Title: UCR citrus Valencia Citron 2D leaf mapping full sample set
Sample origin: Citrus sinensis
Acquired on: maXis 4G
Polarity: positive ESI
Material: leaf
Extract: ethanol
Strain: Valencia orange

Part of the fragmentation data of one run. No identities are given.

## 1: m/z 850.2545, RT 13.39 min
371.100(100),299.064(98),355.072(67),359.029(45),225.042(44),372.104(39),223.066(36),285.009(33),445.119(31),357.064(30),429.086(30),807.995(29),297.082(29),373.104(23),283.034(22),281.052(21),300.067(19),356.069(18)

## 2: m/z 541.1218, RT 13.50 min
541.122(100),505.095(6),521.149(6),167.057(5),506.116(4),283.048(4),301.073(3),168.053(3),149.046(3),284.815(2),302.057(2),322.210(2),346.968(2),209.074(2),299.058(2),345.004(2),506.164(2),300.025(2)

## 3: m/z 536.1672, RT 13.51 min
299.063(100),503.111(35),504.108(28),520.142(22),167.059(20),505.099(18),300.064(16),344.977(16),282.048(15),301.059(15),281.055(14),416.037(13),536.171(12),359.022(11),519.146(11),225.043(10),489.806(9),327.964(9)

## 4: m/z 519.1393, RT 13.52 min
299.064(100),167.056(21),225.040(19),281.048(16),223.063(15),149.043(14),415.028(13),344.982(11),190.882(11),416.036(11),283.051(9),345.975(9),221.084(9),239.052(8),173.981(8),239.098(8),282.054(8),248.993(8)

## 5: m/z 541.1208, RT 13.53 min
541.120(100),505.111(5),301.061(4),299.063(4),538.164(3),167.056(3),282.281(2),521.131(2),346.972(2),539.159(2),522.132(1),507.098(1),506.116(1),300.059(1),225.066(1),417.041(1),149.044(1),241.092(1)

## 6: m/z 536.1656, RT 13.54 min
299.061(100),149.046(34),300.062(20),503.106(19),519.135(18),281.052(18),359.030(16),301.061(15),167.056(13),344.976(13),415.038(12),504.112(11),520.138(11),239.096(9),417.033(9),225.039(8),341.020(8),147.065(8)

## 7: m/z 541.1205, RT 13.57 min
541.123(100),299.057(11),301.058(8),538.158(7),281.050(6),496.217(5),506.117(5),522.163(5),97.063(4),313.150(4),521.146(4),519.016(4),370.002(4),524.124(4),371.183(4),507.127(4),539.307(4),373.178(4)

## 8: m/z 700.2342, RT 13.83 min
371.102(100),372.104(34),355.068(33),446.120(30),285.012(27),297.083(26),223.064(22),299.066(20),445.119(19),645.368(19),356.077(17),429.085(15),300.060(14),225.043(13),301.069(11),447.123(11),281.051(11),227.020(9)

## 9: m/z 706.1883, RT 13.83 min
706.181(100),225.047(41),646.378(35),374.104(34),357.068(27),373.094(23),361.021(21),299.080(19),346.955(19),372.105(19),579.989(18),371.100(17),449.116(17),355.069(16),285.027(15),286.016(15),521.125(15),303.023(13)

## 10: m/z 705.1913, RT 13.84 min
705.192(100),372.105(17),447.124(14),371.096(9),355.073(9),373.098(9),299.066(8),357.066(8),300.064(7),374.097(7),297.079(5),356.074(5),266.986(5),226.045(5),645.385(4),192.986(4),374.132(4),375.104(4)

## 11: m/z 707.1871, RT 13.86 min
705.195(100),707.186(32),209.022(17),197.095(12),579.988(12),161.990(12),501.256(10),705.496(10),371.893(10),101.083(10),242.941(10),316.190(10),664.078(10),595.416(9),665.002(9),246.945(9),395.866(8),400.948(8)

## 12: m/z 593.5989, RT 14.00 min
310.315(100),593.602(56),311.318(20),327.341(13),328.331(9),309.314(6),90.980(5),312.319(5),235.088(5),364.923(5),123.129(4),423.204(4),185.995(4),264.103(4),575.582(4),407.940(3),222.972(3),433.206(3)

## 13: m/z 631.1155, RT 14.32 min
631.118(100),426.924(10),215.012(7),464.964(7),326.202(7),436.781(7),173.987(7),269.137(7),293.878(6),463.272(6),373.884(6),387.259(6),355.885(5),450.945(5),453.925(5),184.887(5),252.890(5),323.835(5)

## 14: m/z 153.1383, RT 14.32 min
153.140(100),111.092(9),122.095(7)

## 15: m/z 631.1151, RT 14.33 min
631.117(100),417.794(8),355.076(6),453.729(6),379.203(5),559.525(5),377.842(5),295.895(5),536.837(5),96.919(4),239.096(4),295.874(4),451.891(4),236.959(4),305.954(4),373.159(4),195.976(4),560.516(4)

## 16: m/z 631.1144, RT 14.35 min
631.114(100),226.952(5),457.035(5),142.069(5),296.906(5),168.050(5),457.745(4),462.864(4),629.571(4),278.904(4),335.189(4),460.920(4),190.022(4),225.047(4),216.920(4),421.837(4),553.984(4),80.948(3)

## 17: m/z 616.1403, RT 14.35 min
358.066(100),616.138(94),357.076(74),613.183(65),239.094(57),614.178(54),355.065(49),301.060(49),356.066(47),240.095(46),359.070(44),241.092(41),302.061(37),299.060(32),221.084(30),287.004(28),375.082(28),269.987(27)

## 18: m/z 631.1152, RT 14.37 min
631.116(100),123.048(10),323.143(9),560.512(9),610.175(9),325.978(7),628.762(7),158.964(7),327.146(7),355.946(6),346.967(6),460.955(6),607.929(6),629.549(6),280.964(6),82.947(6),291.084(6),295.951(6)

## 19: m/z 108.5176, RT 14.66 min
97.010(100),98.013(96),106.015(35),107.011(31),88.003(24),100.014(23),98.939(15),80.940(13),93.954(13),89.010(12)

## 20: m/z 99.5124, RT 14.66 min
97.010(100),88.004(32),98.007(19),89.003(11),92.948(4),78.998(3),79.996(1),85.037(1),88.092(1),94.945(1)

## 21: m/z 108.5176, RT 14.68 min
98.013(100),106.016(69),80.943(14),84.005(13),95.004(13),88.999(12),97.009(12),96.010(11),98.050(10),101.077(7),100.940(7),97.950(6),98.948(6)

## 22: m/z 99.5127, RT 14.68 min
97.010(100),88.004(40),98.007(9),89.004(8),74.939(3),96.008(3),79.003(2),83.995(1),84.995(1),90.003(1)

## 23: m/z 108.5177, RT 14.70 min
98.012(100),87.004(43),96.010(32),105.015(27),97.008(26),97.030(11),106.016(11),78.999(9),94.014(8),97.091(6)

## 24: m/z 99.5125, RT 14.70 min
97.010(100),88.004(55),98.006(24),87.006(15),97.032(11),96.013(8),97.979(4),78.999(3),92.950(3),94.117(3),90.951(2),74.939(2)

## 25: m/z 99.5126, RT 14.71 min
97.009(100),88.004(30),87.004(29),96.009(27),98.008(11),97.030(11),89.004(7),90.949(3),88.088(2),97.991(2),83.996(2),79.995(2),74.945(2)

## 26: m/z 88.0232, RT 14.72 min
86.007(100),85.712(18),86.116(10),86.349(8)

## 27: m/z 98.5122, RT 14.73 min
96.009(100),87.004(74),97.011(22),88.004(8),86.009(6),77.998(5),88.019(4),79.000(4),82.995(3),88.099(3),87.043(2),95.030(2),86.983(2),95.011(2),78.959(2),90.949(2)

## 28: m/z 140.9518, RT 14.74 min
140.952(100),113.965(13),131.975(11),90.948(10),129.981(6),114.945(5),130.966(5),116.986(4),112.967(4),117.936(4),118.030(4),106.942(3),117.957(3),118.959(3),134.994(3),100.948(3),105.928(3),116.932(3)

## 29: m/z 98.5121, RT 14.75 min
96.010(100),87.004(95),97.010(13),88.003(9),77.999(8),90.948(7),86.005(4),88.024(4),95.013(4),78.998(2),79.015(2),82.994(2),87.078(2)

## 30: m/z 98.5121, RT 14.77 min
96.009(100),87.004(96),97.009(16),77.999(7),88.005(6),86.007(3),95.013(3),88.025(2),96.876(2),79.021(2),89.965(2),76.019(1)

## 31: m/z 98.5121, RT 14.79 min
87.004(100),96.009(94),97.010(19),86.006(11),88.023(7),88.004(6),90.949(6),78.000(5),82.999(4),92.861(2),79.017(2),76.998(2),88.952(2),87.043(2)

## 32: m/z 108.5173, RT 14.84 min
87.004(100),96.010(61),97.030(17),86.008(13),106.034(11),95.013(6),105.014(6),98.014(4),78.001(4),99.015(4),103.017(2),98.039(2),104.036(2),99.947(1)

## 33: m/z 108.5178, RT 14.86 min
87.004(100),96.010(67),86.006(30),95.011(24),106.032(10),97.028(9),105.015(8),90.947(8),90.014(6),88.004(6),99.947(6),104.019(6),97.008(4),99.014(4),82.001(3),98.013(3),97.991(2),100.944(2)

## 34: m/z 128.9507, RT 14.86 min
128.952(100),106.034(23),118.942(18),119.031(14),96.997(13),97.033(12),117.934(9),119.017(9),96.873(6),127.034(6),104.012(5)

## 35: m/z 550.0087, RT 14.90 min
526.989(100),133.971(56),527.494(47),115.958(44),321.926(35),247.933(28),536.992(27),433.944(26),528.001(25),246.924(23),526.000(23),239.097(20),519.017(18),245.937(16),336.811(16),465.884(15),176.006(14),539.499(14)

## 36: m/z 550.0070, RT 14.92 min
526.996(100),527.496(70),133.970(46),115.959(27),470.968(17),538.005(15),183.952(15),229.954(13),354.792(13),113.963(12),227.018(11),528.497(10),537.008(10),367.811(10),515.996(10),331.955(9),340.932(9),467.738(9)

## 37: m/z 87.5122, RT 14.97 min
77.993(100),86.006(64),74.934(36)

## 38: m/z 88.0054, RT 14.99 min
88.005(100),78.000(85),86.009(23),81.936(19),74.939(18)

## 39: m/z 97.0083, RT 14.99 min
87.004(100),89.939(9),88.952(8),84.005(7),74.938(7),77.995(6),81.938(5)

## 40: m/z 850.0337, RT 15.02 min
807.996(100),850.035(39),809.001(32),722.127(10),794.657(8),714.559(8),222.900(7),806.658(7),809.090(7),544.956(6),675.974(6),208.881(6),834.111(6),810.018(5),307.943(5),486.192(5),809.645(4),808.217(3)
